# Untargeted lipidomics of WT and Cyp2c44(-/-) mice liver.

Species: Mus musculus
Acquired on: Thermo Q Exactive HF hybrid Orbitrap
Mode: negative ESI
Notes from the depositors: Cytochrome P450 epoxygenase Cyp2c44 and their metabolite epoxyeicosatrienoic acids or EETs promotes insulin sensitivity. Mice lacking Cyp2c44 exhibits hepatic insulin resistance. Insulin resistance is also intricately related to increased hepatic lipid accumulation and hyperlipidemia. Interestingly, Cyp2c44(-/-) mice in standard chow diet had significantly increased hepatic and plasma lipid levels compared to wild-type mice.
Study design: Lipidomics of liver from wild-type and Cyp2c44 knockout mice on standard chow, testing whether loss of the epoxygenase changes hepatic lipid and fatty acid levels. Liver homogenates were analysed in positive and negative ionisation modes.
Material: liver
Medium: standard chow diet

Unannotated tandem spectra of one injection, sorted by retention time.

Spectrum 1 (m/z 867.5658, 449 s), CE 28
mzs <- c(69.0336, 78.9586, 152.9961, 168.0426, 229.1957, 255.2334, 256.2368, 281.2263, 283.2404, 284.2433, 285.2545, 327.2338, 328.2369, 329.2480, 343.2274, 806.5353, 807.5386, 808.5497)
intensities <- c(9, 12, 23, 7, 7, 44, 21, 5, 26, 12, 8, 51, 33, 56, 6, 8, 100, 17)

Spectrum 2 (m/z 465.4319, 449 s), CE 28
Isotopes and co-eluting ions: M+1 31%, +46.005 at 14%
mzs <- c(61.9880, 96.9602, 300.9808, 465.4310)
intensities <- c(1, 1, 1, 100)

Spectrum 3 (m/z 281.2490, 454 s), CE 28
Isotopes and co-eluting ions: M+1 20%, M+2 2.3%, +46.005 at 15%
mzs <- c(213.0370, 281.2492)
intensities <- c(1, 100)

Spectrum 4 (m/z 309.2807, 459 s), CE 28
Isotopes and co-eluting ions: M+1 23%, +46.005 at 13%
mzs <- c(309.1716, 309.2809, 309.3666)
intensities <- c(1, 100, 1)

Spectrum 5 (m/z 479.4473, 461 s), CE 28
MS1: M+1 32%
mzs <- c(57.0348, 119.8369, 119.8474, 119.8604, 283.2653, 300.9674, 435.4098, 479.4460)
intensities <- c(1, 1, 1, 1, 1, 1, 2, 100)

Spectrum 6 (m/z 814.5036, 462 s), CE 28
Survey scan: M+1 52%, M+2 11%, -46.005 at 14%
mzs <- c(59.0141, 78.9587, 96.9700, 134.9854, 152.9961, 176.0121, 194.0226, 229.1968, 250.0487, 253.2176, 254.2211, 283.2429, 327.2338, 328.2358, 389.2110, 463.2252, 504.2744, 814.5043)
intensities <- c(5, 13, 3, 2, 30, 2, 6, 3, 3, 100, 6, 15, 25, 2, 20, 2, 3, 77)

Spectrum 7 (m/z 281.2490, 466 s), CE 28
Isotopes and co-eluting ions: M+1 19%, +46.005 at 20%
mzs <- c(212.8187, 281.2491)
intensities <- c(2, 100)

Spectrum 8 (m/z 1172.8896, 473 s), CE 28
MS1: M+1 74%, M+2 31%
mzs <- c(300.9461, 300.9871, 574.4513, 575.4531)
intensities <- c(5, 2, 100, 12)

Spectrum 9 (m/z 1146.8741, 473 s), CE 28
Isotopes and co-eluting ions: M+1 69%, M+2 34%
mzs <- c(574.4514, 575.4554)
intensities <- c(100, 14)

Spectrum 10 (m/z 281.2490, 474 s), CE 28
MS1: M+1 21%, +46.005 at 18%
mzs <- c(237.1860, 281.2492)
intensities <- c(1, 100)

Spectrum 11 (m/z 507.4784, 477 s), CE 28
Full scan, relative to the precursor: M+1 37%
mzs <- c(56.3871, 56.3907, 126.8671, 507.4789)
intensities <- c(3, 1, 1, 100)

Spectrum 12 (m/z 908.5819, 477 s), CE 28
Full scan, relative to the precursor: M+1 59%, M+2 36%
mzs <- c(78.9588, 128.9601, 152.9963, 217.2747, 229.1969, 241.0118, 279.2332, 283.2430, 303.2336, 304.2376, 305.2480, 306.2527, 327.2339, 328.2375, 449.2443, 538.3340, 848.5624, 849.5624)
intensities <- c(11, 4, 7, 3, 4, 10, 4, 20, 5, 3, 9, 4, 56, 4, 4, 4, 100, 20)

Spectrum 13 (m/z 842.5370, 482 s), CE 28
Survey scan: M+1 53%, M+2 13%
mzs <- c(59.0142, 78.9587, 96.9699, 152.9961, 176.0120, 194.0224, 229.1971, 250.0490, 281.2490, 282.2527, 283.2436, 300.9712, 327.2337, 417.2422, 463.2259, 532.3041, 782.5325, 842.5356)
intensities <- c(3, 13, 3, 29, 2, 5, 3, 3, 100, 6, 13, 3, 23, 14, 2, 3, 3, 76)

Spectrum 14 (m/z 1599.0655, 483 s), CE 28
mzs <- c(152.9961, 171.0065, 279.2333, 280.2378, 769.5037, 770.5101)
intensities <- c(7, 2, 100, 3, 80, 5)

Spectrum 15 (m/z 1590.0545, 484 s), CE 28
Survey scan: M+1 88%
mzs <- c(140.0123, 196.0381, 229.1963, 253.2174, 283.2433, 327.2336, 450.2632, 760.4934, 761.4952, 1590.0583)
intensities <- c(4, 3, 2, 37, 10, 18, 4, 100, 8, 3)

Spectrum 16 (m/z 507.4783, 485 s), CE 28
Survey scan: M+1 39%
mzs <- c(126.8668, 126.8779, 300.9435, 300.9840, 507.4790)
intensities <- c(1, 1, 1, 1, 100)

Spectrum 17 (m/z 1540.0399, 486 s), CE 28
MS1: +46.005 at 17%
mzs <- c(140.0123, 196.0384, 253.2175, 279.2337, 283.2434, 327.2337, 450.2633, 736.4946, 760.4935, 761.4964, 1540.0370)
intensities <- c(4, 3, 38, 4, 11, 19, 4, 3, 100, 9, 3)

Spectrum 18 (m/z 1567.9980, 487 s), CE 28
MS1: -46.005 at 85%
mzs <- c(152.9960, 253.2180, 255.2331, 256.2364, 279.2324, 283.2414, 300.9697, 327.2336, 391.2262, 409.2369, 719.4650, 720.4704, 761.4968, 762.5045, 787.5118, 788.5180, 806.4995, 807.5026)
intensities <- c(45, 7, 100, 20, 6, 5, 8, 10, 16, 9, 10, 7, 8, 6, 8, 7, 69, 68)

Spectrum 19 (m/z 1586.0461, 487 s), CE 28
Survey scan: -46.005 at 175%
mzs <- c(152.9961, 213.0752, 255.2332, 256.2364, 283.2443, 327.2341, 328.2365, 391.2263, 392.2301, 409.2369, 410.2424, 719.4666, 720.4695, 806.4991, 807.5025, 808.5002)
intensities <- c(44, 2, 100, 22, 2, 7, 3, 19, 5, 10, 3, 9, 7, 71, 68, 4)

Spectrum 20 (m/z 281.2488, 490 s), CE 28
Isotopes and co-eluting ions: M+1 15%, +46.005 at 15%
mzs <- c(70.3110, 281.2490)
intensities <- c(1, 100)

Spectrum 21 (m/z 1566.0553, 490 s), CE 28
mzs <- c(140.0122, 196.0380, 229.1966, 279.2332, 283.2436, 300.9502, 303.2333, 327.2336, 476.2781, 760.4941, 786.5090, 787.5126, 1566.0642)
intensities <- c(4, 3, 2, 34, 9, 3, 12, 15, 3, 6, 100, 9, 3)

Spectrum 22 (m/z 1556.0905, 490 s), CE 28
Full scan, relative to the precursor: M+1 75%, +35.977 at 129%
mzs <- c(168.0438, 224.0705, 253.2175, 279.2332, 280.2377, 478.2960, 715.5161, 740.5246, 741.5326, 765.5282, 775.5336, 800.5462, 801.5447)
intensities <- c(3, 3, 37, 100, 6, 3, 2, 54, 4, 3, 2, 42, 5)

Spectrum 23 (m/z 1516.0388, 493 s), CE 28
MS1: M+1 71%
mzs <- c(140.0122, 196.0380, 253.2175, 255.2339, 259.2438, 281.2275, 303.2337, 304.2363, 450.2633, 736.4934, 737.4971, 760.4935, 761.4914, 1516.0597)
intensities <- c(4, 4, 42, 10, 7, 2, 55, 2, 5, 100, 8, 24, 2, 4)

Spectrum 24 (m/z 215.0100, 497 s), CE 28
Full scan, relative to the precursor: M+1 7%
mzs <- c(59.0140, 125.0975, 144.0099, 153.1283, 171.1033, 215.0102)
intensities <- c(2, 1, 1, 1, 2, 100)

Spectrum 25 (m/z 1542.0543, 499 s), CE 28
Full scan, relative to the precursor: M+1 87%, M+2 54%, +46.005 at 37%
mzs <- c(140.0122, 196.0387, 255.2333, 257.2275, 301.2181, 452.2772, 736.4935, 737.4951, 1542.0549)
intensities <- c(4, 4, 44, 11, 35, 4, 100, 9, 4)

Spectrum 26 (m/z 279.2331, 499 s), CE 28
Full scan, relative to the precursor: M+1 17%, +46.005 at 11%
mzs <- c(69.8071, 279.2334)
intensities <- c(1, 100)

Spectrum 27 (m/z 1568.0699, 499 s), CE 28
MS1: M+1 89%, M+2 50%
mzs <- c(140.0121, 196.0373, 203.1800, 255.2331, 257.2276, 279.2329, 281.2489, 300.9553, 301.2180, 303.2339, 478.2939, 736.4941, 762.5088, 763.5108, 1568.0712)
intensities <- c(4, 3, 2, 6, 8, 12, 34, 2, 28, 15, 3, 12, 100, 8, 5)

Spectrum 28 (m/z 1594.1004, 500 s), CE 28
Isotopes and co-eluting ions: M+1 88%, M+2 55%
mzs <- c(241.2173, 255.2333, 279.2333, 280.2360, 281.2484, 283.2434, 300.9606, 301.2170, 303.2335, 305.2477, 327.2344, 728.5245, 762.5089, 763.5056, 788.5344, 789.5384, 790.5395, 850.5601)
intensities <- c(30, 38, 100, 7, 32, 13, 13, 23, 25, 11, 27, 49, 87, 9, 95, 10, 59, 40)

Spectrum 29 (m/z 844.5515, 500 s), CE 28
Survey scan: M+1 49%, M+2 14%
mzs <- c(59.0141, 78.9587, 96.9699, 134.9854, 152.9961, 176.0122, 194.0228, 229.1971, 250.0488, 283.2665, 284.2708, 327.2338, 419.2572, 463.2267, 534.3202, 844.5519)
intensities <- c(3, 12, 3, 2, 30, 3, 6, 3, 4, 100, 6, 26, 16, 3, 3, 90)

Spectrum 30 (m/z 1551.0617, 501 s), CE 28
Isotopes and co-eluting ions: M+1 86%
mzs <- c(140.0142, 152.9961, 218.5304, 255.2329, 279.2333, 279.2680, 280.2386, 281.2496, 300.9394, 300.9811, 369.3094, 483.2736, 685.5252, 719.4700, 744.3690, 745.3474, 745.5026, 746.5045)
intensities <- c(2, 9, 3, 33, 87, 5, 3, 7, 5, 14, 2, 3, 3, 3, 3, 4, 100, 8)

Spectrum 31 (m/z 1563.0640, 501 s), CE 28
mzs <- c(120.1975, 152.9959, 156.3020, 161.8145, 255.2329, 279.2330, 300.9431, 300.9836, 391.2267, 492.6010, 671.4591, 673.5256, 758.4991, 790.5355, 1511.5760)
intensities <- c(8, 25, 7, 7, 88, 24, 14, 16, 15, 8, 11, 8, 100, 13, 9)

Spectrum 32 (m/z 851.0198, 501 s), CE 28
mzs <- c(59.0142, 78.9587, 168.0433, 224.0700, 229.1957, 255.2333, 256.2366, 283.2437, 284.2462, 327.2338, 328.2367, 480.3134, 790.5410, 791.5445)
intensities <- c(3, 7, 9, 7, 5, 82, 9, 20, 3, 39, 6, 6, 100, 51)

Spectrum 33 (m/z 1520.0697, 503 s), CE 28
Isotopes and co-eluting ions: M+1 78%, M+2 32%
mzs <- c(196.0388, 212.8598, 253.2176, 255.2327, 277.2170, 279.2332, 280.2391, 281.2490, 300.9727, 305.2503, 419.7672, 493.3047, 712.4961, 736.4906, 737.4894, 738.5086, 739.5154, 1071.1095)
intensities <- c(3, 9, 6, 12, 33, 88, 3, 18, 7, 7, 3, 3, 13, 4, 3, 100, 5, 3)

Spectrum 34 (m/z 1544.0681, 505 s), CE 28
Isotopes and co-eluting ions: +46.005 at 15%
mzs <- c(140.0122, 196.0383, 229.1960, 255.2332, 256.2367, 283.2435, 284.2466, 327.2335, 328.2369, 452.2798, 762.5089, 763.5120, 764.5162)
intensities <- c(7, 5, 3, 59, 14, 18, 5, 25, 8, 6, 100, 95, 6)

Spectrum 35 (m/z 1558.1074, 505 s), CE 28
mzs <- c(168.0437, 224.0686, 253.2175, 255.2331, 259.2429, 281.2488, 300.9566, 303.2335, 304.2361, 480.3088, 716.5242, 717.5248, 766.5403, 767.5450, 776.5433, 777.5436, 826.5621, 827.5613)
intensities <- c(8, 5, 98, 100, 7, 9, 6, 77, 4, 8, 58, 5, 73, 6, 61, 6, 61, 7)

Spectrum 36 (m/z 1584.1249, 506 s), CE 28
mzs <- c(253.2175, 254.2204, 255.2332, 256.2365, 279.2336, 281.2488, 282.2523, 303.2337, 304.2372, 742.5411, 743.5433, 766.5420, 767.5436, 792.5601, 802.5602, 803.5629, 826.5633, 827.5651)
intensities <- c(66, 14, 75, 17, 24, 100, 26, 86, 26, 46, 39, 48, 42, 13, 36, 31, 33, 34)

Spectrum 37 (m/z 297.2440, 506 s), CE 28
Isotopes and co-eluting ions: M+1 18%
mzs <- c(217.2552, 297.2444)
intensities <- c(8, 100)

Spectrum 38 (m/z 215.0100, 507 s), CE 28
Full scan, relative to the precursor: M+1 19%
mzs <- c(59.0141, 135.0034, 153.1288, 171.1026, 197.1205, 215.0102)
intensities <- c(1, 1, 1, 3, 1, 100)

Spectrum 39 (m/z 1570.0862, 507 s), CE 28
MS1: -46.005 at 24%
mzs <- c(140.0122, 196.0378, 229.1962, 255.2332, 281.2490, 283.2432, 300.9695, 327.2338, 478.2941, 762.5090, 763.5101, 788.5247, 789.5255, 1570.0929)
intensities <- c(4, 4, 3, 16, 39, 15, 3, 25, 3, 46, 5, 100, 7, 7)

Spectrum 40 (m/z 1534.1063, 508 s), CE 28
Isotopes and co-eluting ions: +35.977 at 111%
mzs <- c(168.0432, 198.8273, 253.2176, 255.2332, 256.2356, 279.2333, 280.2374, 281.2490, 300.9432, 300.9785, 480.3070, 716.5245, 717.5239, 742.5397, 776.5458, 777.5544, 802.5594, 1230.9260)
intensities <- c(6, 4, 90, 84, 4, 100, 7, 5, 6, 8, 4, 46, 4, 51, 49, 6, 48, 4)

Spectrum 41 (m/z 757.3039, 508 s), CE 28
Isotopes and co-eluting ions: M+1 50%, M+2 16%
mzs <- c(178.1781, 203.2252, 300.9500, 300.9914)
intensities <- c(32, 32, 100, 60)

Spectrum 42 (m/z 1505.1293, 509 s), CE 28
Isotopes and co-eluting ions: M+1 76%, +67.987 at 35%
mzs <- c(168.0433, 215.2284, 215.2484, 255.2328, 279.2332, 281.2484, 687.4058, 687.5449, 688.5494, 742.5399, 747.5646, 748.5624, 802.5620)
intensities <- c(29, 3, 3, 8, 12, 12, 2, 100, 12, 5, 31, 3, 6)

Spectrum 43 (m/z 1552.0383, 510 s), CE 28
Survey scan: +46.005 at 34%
mzs <- c(196.0390, 255.2328, 256.2362, 279.2323, 281.2495, 282.2523, 283.2429, 284.2458, 300.9529, 300.9879, 319.9075, 327.2334, 328.2367, 478.2921, 762.5093, 763.5134, 788.5235, 789.5277)
intensities <- c(11, 56, 9, 7, 62, 17, 26, 13, 16, 9, 7, 54, 16, 9, 89, 66, 100, 93)

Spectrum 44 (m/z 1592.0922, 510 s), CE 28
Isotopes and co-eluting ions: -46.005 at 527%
mzs <- c(152.9960, 212.8892, 212.9138, 283.2651, 284.2682, 300.9495, 300.9829, 327.2332, 419.2567, 420.2605, 437.2687, 438.2725, 747.4970, 748.4994, 834.5307, 834.7133, 835.5334, 836.5349)
intensities <- c(46, 3, 6, 100, 24, 4, 3, 7, 13, 6, 10, 3, 9, 6, 64, 3, 66, 3)

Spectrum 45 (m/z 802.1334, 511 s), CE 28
mzs <- c(78.9587, 168.0437, 224.0700, 255.2332, 279.2333, 300.9564, 480.3116, 742.5409)
intensities <- c(2, 3, 2, 37, 100, 4, 2, 49)

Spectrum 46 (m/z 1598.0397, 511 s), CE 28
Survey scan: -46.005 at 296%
mzs <- c(152.9962, 255.2328, 279.2331, 281.2487, 283.2654, 300.9548, 327.2319, 419.2563, 437.2694, 742.5416, 747.4969, 762.5108, 780.5582, 788.5184, 789.5203, 834.5282, 835.5285, 840.5764)
intensities <- c(28, 12, 17, 17, 88, 23, 16, 12, 10, 8, 11, 7, 12, 23, 15, 100, 14, 9)

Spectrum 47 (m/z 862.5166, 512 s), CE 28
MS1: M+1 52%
mzs <- c(78.9586, 95.9700, 152.9957, 217.2646, 241.0116, 279.2319, 281.2491, 282.2522, 283.2665, 300.9738, 303.2326, 327.2339, 393.8503, 419.2579, 574.7446, 802.5777)
intensities <- c(42, 13, 60, 15, 57, 20, 100, 56, 87, 17, 17, 21, 11, 12, 11, 46)

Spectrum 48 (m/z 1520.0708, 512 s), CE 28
mzs <- c(140.0122, 196.0381, 229.1961, 255.2332, 283.2435, 327.2336, 452.2788, 762.5089, 763.5115, 1520.0729)
intensities <- c(3, 3, 2, 39, 11, 19, 4, 100, 8, 3)

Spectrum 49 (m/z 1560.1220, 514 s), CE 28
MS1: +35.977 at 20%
mzs <- c(255.2332, 256.2363, 279.2331, 280.2363, 281.2489, 282.2533, 300.9621, 303.2330, 304.2354, 742.5388, 743.5366, 763.5051, 764.5251, 765.5284, 776.5201, 777.5247, 802.5585, 803.5605)
intensities <- c(53, 15, 100, 29, 48, 11, 28, 50, 17, 39, 28, 14, 69, 55, 17, 12, 34, 27)

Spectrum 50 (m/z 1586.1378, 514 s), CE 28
mzs <- c(255.2325, 279.2332, 281.2477, 283.2634, 300.9521, 303.2297, 305.2494, 394.1164, 480.3076, 645.3813, 742.5415, 764.5218, 768.5551, 776.5133, 790.5476, 802.5573, 828.5739, 1405.3428)
intensities <- c(74, 98, 14, 7, 13, 12, 100, 6, 7, 6, 57, 14, 61, 6, 8, 54, 51, 6)

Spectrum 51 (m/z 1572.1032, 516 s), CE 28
mzs <- c(140.0120, 196.0382, 255.2333, 256.2368, 259.2433, 279.2334, 281.2493, 303.2337, 304.2372, 452.2794, 738.5093, 739.5123, 740.5193)
intensities <- c(6, 5, 59, 13, 8, 8, 4, 77, 22, 5, 100, 79, 10)

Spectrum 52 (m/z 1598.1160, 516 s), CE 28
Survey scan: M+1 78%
mzs <- c(140.0121, 196.0385, 255.2329, 259.2435, 281.2490, 283.2686, 303.2337, 304.2367, 329.2485, 478.2943, 738.5082, 762.5121, 763.5137, 764.5245, 765.5272, 1598.1229)
intensities <- c(4, 3, 6, 6, 36, 2, 49, 3, 4, 3, 2, 2, 5, 100, 11, 6)

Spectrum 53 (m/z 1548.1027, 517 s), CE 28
mzs <- c(140.0122, 196.0381, 255.2332, 279.2332, 280.2365, 452.2785, 714.5085, 715.5114, 1548.1034)
intensities <- c(3, 3, 37, 100, 4, 3, 69, 5, 5)

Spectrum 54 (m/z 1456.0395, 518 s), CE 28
mzs <- c(140.0121, 196.0384, 255.2332, 279.2332, 280.2368, 281.2488, 714.5085, 715.5114, 740.5245, 741.5280)
intensities <- c(3, 3, 19, 100, 6, 22, 42, 6, 46, 5)

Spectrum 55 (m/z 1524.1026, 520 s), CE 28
mzs <- c(140.0122, 196.0382, 255.2332, 279.2333, 280.2368, 452.2793, 714.5086, 715.5116, 764.5253, 1524.1042)
intensities <- c(3, 3, 37, 100, 4, 3, 89, 6, 2, 6)

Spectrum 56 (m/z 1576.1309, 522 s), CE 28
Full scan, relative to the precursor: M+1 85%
mzs <- c(140.0122, 196.0387, 279.2342, 281.2489, 283.2405, 283.2656, 305.2494, 309.2808, 327.2343, 740.5184, 765.5319, 766.5403, 767.5435, 790.5410, 791.5485, 816.5563, 817.5654, 1576.1338)
intensities <- c(8, 6, 4, 29, 9, 12, 62, 43, 23, 4, 4, 66, 5, 30, 4, 100, 9, 9)

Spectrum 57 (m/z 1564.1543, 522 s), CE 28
mzs <- c(168.0434, 224.0694, 255.2332, 281.2490, 282.2522, 480.3099, 744.5563, 745.5613, 804.5775, 805.5804)
intensities <- c(3, 2, 38, 100, 4, 3, 51, 4, 49, 5)

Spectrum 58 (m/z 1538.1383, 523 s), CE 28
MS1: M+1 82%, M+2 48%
mzs <- c(168.0432, 224.0700, 255.2333, 256.2357, 281.2491, 282.2516, 480.3088, 718.5398, 719.5436, 744.5563, 745.5576, 778.5611, 779.5645, 804.5778, 805.5795)
intensities <- c(3, 3, 100, 4, 64, 3, 4, 27, 3, 28, 3, 30, 3, 29, 3)

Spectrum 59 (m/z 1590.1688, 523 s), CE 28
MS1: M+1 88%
mzs <- c(168.0429, 224.0687, 255.2331, 256.2355, 279.2330, 281.2489, 282.2521, 283.2651, 300.9603, 303.2335, 307.2653, 744.5558, 770.5713, 771.5676, 795.5758, 804.5782, 805.5740, 830.5928)
intensities <- c(4, 4, 40, 4, 22, 100, 3, 11, 8, 3, 18, 28, 30, 3, 3, 25, 3, 32)

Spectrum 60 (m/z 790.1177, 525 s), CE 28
mzs <- c(59.0150, 78.9598, 140.0121, 196.0383, 212.7834, 229.1965, 283.2672, 300.9536, 327.2336, 480.3106)
intensities <- c(5, 8, 11, 9, 5, 5, 100, 2, 55, 8)

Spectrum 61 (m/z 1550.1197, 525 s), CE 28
mzs <- c(140.0121, 196.0386, 229.1970, 283.2678, 284.2724, 300.9817, 303.2327, 327.2339, 328.2372, 480.3089, 766.5405, 790.5411, 791.5442, 792.5499)
intensities <- c(8, 5, 4, 56, 13, 2, 3, 29, 9, 6, 3, 100, 97, 6)

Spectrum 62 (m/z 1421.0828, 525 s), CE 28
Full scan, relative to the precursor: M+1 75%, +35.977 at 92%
mzs <- c(120.6958, 138.7952, 300.9729, 1115.0051)
intensities <- c(28, 26, 100, 27)

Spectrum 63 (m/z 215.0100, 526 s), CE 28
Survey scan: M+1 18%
mzs <- c(115.0262, 120.8980, 215.0101)
intensities <- c(1, 1, 100)

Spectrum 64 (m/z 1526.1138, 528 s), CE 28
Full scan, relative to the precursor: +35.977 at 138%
mzs <- c(140.0119, 196.0378, 205.1967, 259.2442, 283.2647, 284.2695, 300.9395, 300.9837, 303.2338, 303.2733, 304.2374, 480.3060, 766.5411, 767.5444, 792.5632, 1526.1178)
intensities <- c(4, 3, 2, 7, 48, 2, 5, 7, 58, 3, 3, 4, 100, 10, 3, 4)

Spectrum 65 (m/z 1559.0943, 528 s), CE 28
mzs <- c(140.0118, 196.0382, 259.2445, 283.2649, 284.2697, 303.2335, 304.2378, 309.2797, 327.2328, 329.2489, 480.3085, 766.5406, 767.5443, 768.5477, 790.5377, 791.5441, 792.5541, 793.5594)
intensities <- c(10, 8, 6, 95, 15, 71, 10, 5, 7, 35, 7, 95, 30, 10, 19, 30, 100, 10)

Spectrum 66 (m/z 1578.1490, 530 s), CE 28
mzs <- c(140.0121, 196.0382, 259.2432, 281.2490, 283.2646, 303.2336, 304.2365, 480.3106, 716.5199, 766.5402, 767.5433, 1578.1548)
intensities <- c(4, 3, 6, 3, 43, 59, 3, 4, 2, 100, 9, 6)

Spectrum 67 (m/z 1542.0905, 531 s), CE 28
mzs <- c(140.0122, 196.0378, 279.2332, 280.2357, 281.2492, 283.2667, 284.2698, 303.2337, 304.2370, 327.2342, 464.3136, 742.5404, 743.5446, 766.5406, 767.5435, 768.5497, 774.5449, 775.5490)
intensities <- c(17, 16, 96, 24, 14, 97, 28, 85, 30, 31, 18, 46, 37, 100, 88, 30, 96, 91)

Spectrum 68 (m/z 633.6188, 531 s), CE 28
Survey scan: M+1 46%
mzs <- c(300.9464, 300.9889, 633.6196)
intensities <- c(1, 1, 100)

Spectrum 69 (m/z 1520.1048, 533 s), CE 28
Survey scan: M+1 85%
mzs <- c(140.0120, 196.0382, 279.2333, 280.2363, 283.2661, 303.2334, 305.2493, 329.2492, 331.2654, 464.3159, 742.5402, 743.5424, 750.5456, 751.5491, 768.5554, 774.5452, 775.5527, 776.5601)
intensities <- c(13, 8, 100, 10, 57, 34, 41, 28, 11, 11, 82, 16, 41, 8, 44, 12, 13, 90)

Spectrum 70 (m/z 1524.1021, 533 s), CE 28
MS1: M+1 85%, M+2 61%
mzs <- c(140.0122, 196.0385, 259.2425, 279.2333, 280.2363, 283.2649, 297.2807, 303.2336, 304.2369, 305.2486, 329.2493, 742.5407, 743.5465, 750.5428, 777.5637, 778.5687, 780.5558, 781.5613)
intensities <- c(8, 5, 7, 96, 7, 40, 45, 70, 4, 5, 5, 74, 10, 6, 5, 4, 100, 12)

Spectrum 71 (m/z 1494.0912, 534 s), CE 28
mzs <- c(140.0117, 196.0378, 259.2436, 279.2332, 280.2370, 281.2493, 283.2649, 284.2674, 303.2337, 304.2375, 305.2476, 446.3025, 464.3135, 465.3188, 742.5402, 743.5441, 750.5450, 751.5493)
intensities <- c(6, 7, 9, 92, 22, 5, 32, 10, 86, 16, 5, 7, 16, 5, 58, 50, 100, 62)

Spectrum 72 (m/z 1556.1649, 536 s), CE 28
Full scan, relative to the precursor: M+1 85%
mzs <- c(140.0119, 196.0380, 279.2333, 283.2647, 284.2685, 300.9548, 303.2336, 305.2493, 306.2528, 331.2644, 480.3105, 742.5417, 766.5407, 767.5449, 768.5557, 769.5598, 794.5727, 1556.1625)
intensities <- c(5, 5, 6, 56, 3, 2, 5, 100, 5, 9, 4, 5, 3, 5, 99, 9, 13, 8)

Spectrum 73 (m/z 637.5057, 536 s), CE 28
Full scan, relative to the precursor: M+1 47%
mzs <- c(55.9577, 217.2470, 300.9688)
intensities <- c(68, 100, 100)

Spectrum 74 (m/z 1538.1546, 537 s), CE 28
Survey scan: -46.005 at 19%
mzs <- c(196.0380, 255.2338, 259.2429, 279.2333, 281.2495, 283.2658, 300.9535, 303.2339, 304.2381, 329.2472, 464.3159, 700.5294, 726.5411, 727.5461, 750.5460, 751.5458, 752.5561, 776.5640)
intensities <- c(4, 4, 7, 14, 12, 4, 7, 72, 4, 4, 15, 5, 6, 4, 100, 9, 6, 9)
